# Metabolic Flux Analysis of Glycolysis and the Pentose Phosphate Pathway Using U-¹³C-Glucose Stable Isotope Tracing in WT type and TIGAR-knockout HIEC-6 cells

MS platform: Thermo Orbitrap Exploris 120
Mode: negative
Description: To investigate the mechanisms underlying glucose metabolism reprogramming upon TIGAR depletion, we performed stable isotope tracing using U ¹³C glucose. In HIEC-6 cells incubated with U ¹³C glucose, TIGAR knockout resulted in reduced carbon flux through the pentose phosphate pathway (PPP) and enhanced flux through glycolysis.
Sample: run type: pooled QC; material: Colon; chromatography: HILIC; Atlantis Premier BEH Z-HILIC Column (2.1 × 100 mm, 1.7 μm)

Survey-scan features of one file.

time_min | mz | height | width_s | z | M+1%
3.90 | 494.1921 | 3.6e5 | 2 | - | -
3.90 | 133.0268 | 3.0e5 | 4 | - | -
3.90 | 144.0315 | 3.0e5 | 2 | - | -
3.90 | 774.2323 | 2.1e5 | 4 | - | -
3.90 | 191.9838 | 7.1e5 | 26 | - | -
3.90 | 532.1075 | 7.0e5 | 4 | - | -
3.90 | 203.0740 | 4.5e5 | 3 | - | -
3.90 | 190.9859 | 4.3e5 | 18 | - | -
3.90 | 116.0717 | 4.1e5 | 8 | - | -
3.90 | 370.9589 | 3.8e5 | 4 | - | -
3.90 | 119.0238 | 3.4e5 | 2 | - | -
3.90 | 236.8453 | 3.3e5 | 3 | - | -
3.90 | 237.3355 | 2.9e5 | 3 | - | -
3.90 | 118.0159 | 2.8e5 | 5 | - | -
3.90 | 112.0516 | 2.7e5 | 13 | - | -
3.90 | 256.2360 | 2.5e5 | 5 | - | -
3.90 | 394.9780 | 2.4e5 | 4 | - | -
3.90 | 281.0982 | 2.3e5 | 3 | - | -
3.90 | 607.0310 | 2.2e5 | 3 | - | -
3.91 | 499.1670 | 1.0e6 | 5 | 1 | 29
3.91 | 335.0222 | 7.9e5 | 3 | - | -
3.91 | 173.0567 | 4.5e5 | 2 | - | -
3.91 | 533.1067 | 4.5e5 | 2 | - | -
3.91 | 607.0388 | 3.2e5 | 3 | - | -
3.91 | 790.2029 | 2.7e5 | 4 | - | -
3.91 | 112.0153 | 2.2e5 | 4 | - | -
3.91 | 143.9156 | 2.0e5 | 7 | - | -
3.91 | 118.9268 | 1.7e5 | 9 | - | -
3.91 | 136.0075 | 1.5e5 | 3 | - | -
3.92 | 353.0320 | 8.2e5 | 5 | - | -
3.92 | 735.2673 | 5.9e5 | 2 | - | -
3.92 | 159.9391 | 4.6e5 | 9 | - | -
3.92 | 114.9493 | 4.5e5 | 9 | - | -
3.92 | 774.2007 | 3.3e5 | 3 | - | -
3.92 | 217.8537 | 3.0e5 | 4 | - | -
3.93 | 216.8536 | 1.0e6 | 6 | - | -
3.93 | 162.0408 | 8.7e5 | 3 | - | -
3.93 | 773.2263 | 6.6e5 | 5 | - | -
3.93 | 305.9922 | 5.0e5 | 3 | - | -
3.93 | 105.0193 | 4.9e5 | 6 | - | -
3.93 | 757.2528 | 3.7e5 | 4 | - | -
3.93 | 791.1989 | 3.5e5 | 4 | - | -
3.93 | 531.1096 | 3.5e5 | 4 | - | -
3.93 | 132.0302 | 3.4e5 | 4 | - | -
3.93 | 238.9688 | 3.1e5 | 25 | - | -
3.93 | 1011.3238 | 3.1e5 | 4 | - | -
3.93 | 595.1040 | 2.8e5 | 4 | - | -
3.93 | 1033.3054 | 2.7e5 | 4 | - | -
3.93 | 567.0865 | 2.6e5 | 2 | - | -
3.93 | 85.4682 | 2.6e5 | 3 | - | -
3.93 | 255.2329 | 8.0e5 | 30 | - | -
3.93 | 392.9815 | 6.9e5 | 5 | - | -
3.93 | 595.1487 | 3.0e5 | 2 | - | -
3.93 | 253.1447 | 2.0e5 | 3 | - | -
3.93 | 579.2074 | 1.8e5 | 2 | - | -
3.93 | 98.0247 | 1.4e5 | 4 | - | -
3.94 | 192.8562 | 3.6e5 | 3 | - | -
3.94 | 620.2341 | 3.3e5 | 2 | - | -
3.94 | 364.9644 | 2.2e5 | 1 | - | -
3.95 | 144.8663 | 7.3e5 | 3 | - | -
3.95 | 146.8634 | 5.7e5 | 2 | - | -
3.95 | 190.8592 | 5.6e5 | 2 | - | -
3.95 | 451.0089 | 2.0e5 | 2 | - | -
3.95 | 641.0906 | 2.0e5 | 5 | - | -
3.95 | 253.2175 | 1.8e5 | 3 | - | -
3.95 | 239.0596 | 1.6e5 | 4 | - | -
3.95 | 453.0062 | 1.3e5 | 2 | - | -
3.95 | 210.9452 | 1.2e5 | 2 | - | -
3.96 | 295.0500 | 1.1e6 | 3 | - | -
3.96 | 170.8332 | 6.6e5 | 4 | - | -
3.96 | 338.0428 | 6.3e5 | 2 | - | -
3.96 | 311.0241 | 6.1e5 | 3 | - | -
3.96 | 132.9002 | 5.3e5 | 9 | - | -
3.96 | 297.0468 | 4.2e5 | 3 | - | -
3.96 | 172.8303 | 4.1e5 | 5 | - | -
3.96 | 168.8362 | 4.0e5 | 4 | - | -
3.96 | 174.8287 | 2.0e5 | 4 | - | -
3.96 | 238.9125 | 1.2e5 | 3 | - | -
3.96 | 304.9790 | 1.7e5 | 3 | - | -
3.96 | 213.9263 | 1.4e5 | 3 | - | -
3.96 | 177.9030 | 1.3e5 | 2 | - | -
3.96 | 258.9217 | 1.2e5 | 2 | - | -
3.96 | 270.1348 | 1.2e5 | 4 | - | -
3.97 | 252.0547 | 3.2e5 | 3 | - | -
3.97 | 187.8847 | 1.9e5 | 3 | - | -
3.97 | 210.9312 | 1.8e5 | 4 | - | -
3.97 | 189.8817 | 1.3e5 | 2 | - | -
3.98 | 236.9530 | 2.8e5 | 3 | - | -
3.98 | 176.8952 | 2.0e5 | 2 | - | -
3.98 | 94.9250 | 1.9e5 | 2 | - | -
3.98 | 192.9113 | 1.7e5 | 2 | - | -
3.98 | 196.9033 | 1.6e5 | 2 | - | -
3.99 | 117.9287 | 6.7e5 | 3 | - | -
3.99 | 195.9058 | 6.1e5 | 2 | - | -
3.99 | 160.9353 | 4.5e5 | 4 | - | -
3.99 | 92.9280 | 2.7e5 | 2 | - | -
3.99 | 114.9341 | 2.6e5 | 3 | - | -
3.99 | 272.8830 | 1.5e5 | 1 | - | -
3.99 | 142.9249 | 1.2e5 | 3 | - | -
3.99 | 89.0244 | 1.1e6 | 4 | - | -
